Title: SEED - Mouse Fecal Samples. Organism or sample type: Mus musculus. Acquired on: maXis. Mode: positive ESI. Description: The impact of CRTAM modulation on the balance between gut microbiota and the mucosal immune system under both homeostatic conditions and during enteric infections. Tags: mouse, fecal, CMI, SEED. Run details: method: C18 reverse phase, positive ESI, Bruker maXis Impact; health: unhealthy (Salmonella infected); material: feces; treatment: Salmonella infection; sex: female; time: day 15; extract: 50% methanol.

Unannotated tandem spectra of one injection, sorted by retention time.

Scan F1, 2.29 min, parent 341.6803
84.0824 66
86.0980 245
110.0725 999
111.0767 64
129.1030 74
207.0873 63
212.0908 72
221.1054 86
249.0962 94
252.1091 160
253.0959 90
270.1205 65
306.1211 180
324.1302 134

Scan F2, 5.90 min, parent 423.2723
109.1018 91
135.1193 112
145.1019 82
147.1174 144
149.0967 72
159.1186 146
161.1322 115
175.1510 166
187.1462 76
189.1656 94
201.1633 108
215.1802 110
357.2741 77
423.2726 999

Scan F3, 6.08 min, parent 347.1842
291.1187 101
347.1829 999

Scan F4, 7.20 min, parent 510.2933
167.9765 149
343.2220 84
449.2405 302
450.2431 72
451.2599 71
467.3520 999
468.3533 256
469.3523 74
485.3644 43
510.2859 73

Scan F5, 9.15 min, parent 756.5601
502.3450 6
756.5610 999

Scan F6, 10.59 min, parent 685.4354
90.9773 40
123.0420 33
158.9654 99
200.9543 42
216.9215 128
218.9244 63
226.9541 185
321.2404 74
352.9012 38
560.5007 54
561.5020 38
683.4277 72
683.5300 36
685.4348 999

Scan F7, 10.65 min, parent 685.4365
80.9486 36
90.9756 28
123.0439 32
137.0598 43
158.9647 113
216.9253 204
218.9229 52
226.9533 228
237.1105 26
251.1269 29
321.2389 48
342.8701 29
683.4383 59
685.4393 999

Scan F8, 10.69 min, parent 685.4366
80.9481 33
90.9796 48
137.0579 47
158.9655 75
196.1054 27
216.9240 137
218.9182 49
226.9526 219
311.2876 32
321.2439 39
683.3694 27
683.4334 43
683.4943 27
685.4383 999

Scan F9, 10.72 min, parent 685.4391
135.0039 31
137.0617 35
158.9655 61
193.0870 31
216.9238 155
218.9232 78
226.9538 361
277.1418 33
309.1621 31
321.2434 43
553.4529 42
627.5764 53
683.4385 86
685.4367 999

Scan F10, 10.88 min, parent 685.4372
685.4372 999

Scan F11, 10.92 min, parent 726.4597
685.4373 999
686.4406 491
687.4437 112

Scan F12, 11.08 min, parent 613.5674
90.9779 29
216.9239 40
226.9532 30
237.1137 23
253.1445 26
255.2323 28
283.2654 309
284.2672 91
311.2978 50
343.2261 19
610.5760 77
611.3283 20
611.5826 55
613.5660 999

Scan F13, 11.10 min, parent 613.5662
90.9804 16
135.0047 18
158.9683 33
216.9241 40
226.9528 37
255.2339 45
283.2646 371
284.2694 78
285.2730 16
311.2986 36
312.2975 16
610.5804 77
611.5814 52
613.5667 999

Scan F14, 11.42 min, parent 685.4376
90.9758 15
123.0432 23
158.9631 27
216.9246 55
218.9211 26
226.9535 86
237.1113 15
343.2165 15
351.1813 11
682.5767 12
683.3399 11
683.4377 22
683.6296 28
685.4375 999

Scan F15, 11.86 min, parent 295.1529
90.9773 999
123.0419 108
158.9644 300
179.0673 153
186.2214 68
195.1006 85
226.9523 140
235.0956 76
237.1121 205
239.0926 52
295.1535 74

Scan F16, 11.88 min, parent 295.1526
90.9777 999
158.9644 310
163.0370 51
179.0685 248
223.0934 50
227.0266 51
235.0942 96
237.1100 200
293.1337 97
295.1491 74

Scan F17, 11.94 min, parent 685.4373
158.9672 29
181.0836 20
205.0487 17
216.9245 32
226.9530 73
323.1465 18
352.8974 16
410.9980 17
412.8545 21
683.4332 47
683.6323 23
685.4372 999

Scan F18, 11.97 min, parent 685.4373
123.0450 21
158.9656 45
216.9229 53
218.9228 26
226.9541 94
237.1133 17
253.1071 21
264.2691 19
282.2822 25
309.1759 16
353.1971 17
664.6331 35
683.4351 30
685.4343 999

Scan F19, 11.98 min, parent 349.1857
80.9486 66
90.9783 80
158.9641 34
223.0949 43
233.1170 54
235.0932 105
291.1563 49
293.1376 102
347.1723 66
349.1839 999

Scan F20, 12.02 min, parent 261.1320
260.1700 44
261.1311 999

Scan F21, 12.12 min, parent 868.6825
158.9665 20
200.9528 20
226.9521 60
242.9425 7
311.9255 6
362.9244 11
388.8484 5
395.9046 9
430.9136 9
463.8960 8
524.8307 6
868.6874 999

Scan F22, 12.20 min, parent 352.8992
124.0885 291
148.0884 545
230.1417 999
231.1440 108
272.8782 49
